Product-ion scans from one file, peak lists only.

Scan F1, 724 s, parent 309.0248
# | mass/charge | int
1 | 126.0112 | 191
2 | 151.0068 | 375
3 | 156.0266 | 768
4 | 289.0186 | 999
5 | 309.0249 | 441
